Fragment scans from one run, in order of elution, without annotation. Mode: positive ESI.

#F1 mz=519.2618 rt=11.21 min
```text
1) 109.0651; 4.7
2) 122.0801; 7.1
3) 123.0412; 8.7
4) 123.0772; 5.7
5) 139.0716; 4.7
6) 151.0736; 4.8
7) 214.1469; 4.4
8) 305.1303; 5.2
9) 313.0933; 6.4
10) 331.3015; 4.8
11) 335.2183; 4.8
12) 381.1904; 5.6
13) 517.3743; 14.8
14) 519.2623; 100.0
```

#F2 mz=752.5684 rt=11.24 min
```text
1) 85.1023; 5.0
2) 101.0692; 4.8
3) 184.0769; 8.4
4) 239.2433; 5.7
5) 240.1657; 5.2
6) 411.2747; 5.6
7) 496.3315; 8.8
8) 496.4023; 6.9
9) 514.3459; 6.9
10) 640.4321; 5.2
11) 668.5450; 5.6
12) 676.4713; 5.3
13) 734.5701; 5.7
14) 752.5673; 100.0
```

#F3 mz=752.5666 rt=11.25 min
```text
1) 155.1053; 6.8
2) 165.1220; 3.4
3) 194.1573; 3.3
4) 229.1431; 5.0
5) 240.1632; 5.0
6) 241.1633; 3.1
7) 299.2052; 3.1
8) 325.1205; 3.1
9) 422.2856; 3.4
10) 433.2063; 3.2
11) 495.4051; 7.3
12) 496.3593; 3.4
13) 514.3389; 3.2
14) 752.5678; 100.0
```

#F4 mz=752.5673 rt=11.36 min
```text
1) 68.0516; 3.7
2) 109.1000; 3.5
3) 154.1302; 3.4
4) 155.1113; 5.7
5) 193.0848; 3.9
6) 222.1492; 4.9
7) 240.1585; 17.1
8) 412.2675; 3.4
9) 468.2995; 3.9
10) 468.3774; 3.8
11) 486.3032; 3.5
12) 495.3957; 5.2
13) 734.5554; 6.0
14) 752.5656; 100.0
```

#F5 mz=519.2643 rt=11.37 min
```text
1) 136.0594; 5.2
2) 193.1187; 5.6
3) 221.1137; 4.8
4) 251.0540; 7.2
5) 271.1133; 4.7
6) 277.1394; 6.0
7) 279.1164; 4.8
8) 307.1017; 7.2
9) 320.2839; 5.3
10) 415.3524; 5.1
11) 459.3538; 5.9
12) 517.3234; 6.4
13) 517.3769; 9.8
14) 519.2627; 100.0
```

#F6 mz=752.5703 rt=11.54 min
```text
1) 81.0729; 10.8
2) 86.0575; 6.8
3) 173.1164; 6.8
4) 222.1471; 10.1
5) 240.1637; 10.8
6) 297.1884; 5.4
7) 383.2064; 6.1
8) 552.4581; 5.8
9) 704.5393; 5.8
10) 716.5369; 5.4
11) 734.5485; 9.1
12) 735.5536; 5.9
13) 752.5667; 100.0
```

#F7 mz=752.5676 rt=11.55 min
```text
1) 137.0584; 4.7
2) 240.1609; 8.4
3) 249.2768; 6.7
4) 279.0883; 8.2
5) 333.2093; 5.1
6) 365.2426; 6.1
7) 383.2424; 9.1
8) 393.1446; 4.7
9) 446.2468; 5.3
10) 495.4156; 12.5
11) 598.4828; 5.6
12) 734.5729; 5.5
13) 752.5651; 100.0
```

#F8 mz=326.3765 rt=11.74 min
```text
1) 98.9859; 3.2
2) 125.0246; 2.9
3) 181.0827; 2.9
4) 184.2084; 2.9
5) 186.2207; 11.6
6) 255.1139; 3.6
7) 326.3758; 100.0
```

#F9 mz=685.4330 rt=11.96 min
```text
1) 330.1583; 4.7
2) 685.4348; 100.0
```

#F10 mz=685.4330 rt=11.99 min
```text
1) 685.4340; 100.0
2) 685.5164; 3.4
```

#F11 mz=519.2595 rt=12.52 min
```text
1) 140.0414; 3.6
2) 179.0691; 6.8
3) 179.1054; 7.3
4) 197.0787; 3.3
5) 256.0948; 3.8
6) 269.1364; 3.4
7) 295.1470; 4.6
8) 326.2022; 3.7
9) 370.2010; 3.7
10) 415.2814; 3.7
11) 417.3392; 3.6
12) 517.2618; 6.6
13) 517.3327; 4.2
14) 519.2606; 100.0
```

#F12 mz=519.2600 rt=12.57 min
```text
1) 118.1236; 1.3
2) 132.9967; 2.7
3) 181.0845; 3.2
4) 247.1578; 1.2
5) 255.0757; 1.2
6) 264.2024; 1.2
7) 295.1527; 3.2
8) 311.1416; 1.8
9) 313.1618; 1.4
10) 361.1964; 1.3
11) 437.1990; 1.4
12) 506.4510; 1.2
13) 517.3688; 2.4
14) 519.2596; 100.0
```

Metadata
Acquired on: impact
Sample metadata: time: 72 h; setting: static 24-well plate, 37 C; medium: Soothill artificial sputum medium; run type: medium control
Project: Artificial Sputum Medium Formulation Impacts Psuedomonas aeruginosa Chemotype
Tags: artificial sputum medium, ASM, Biofilm
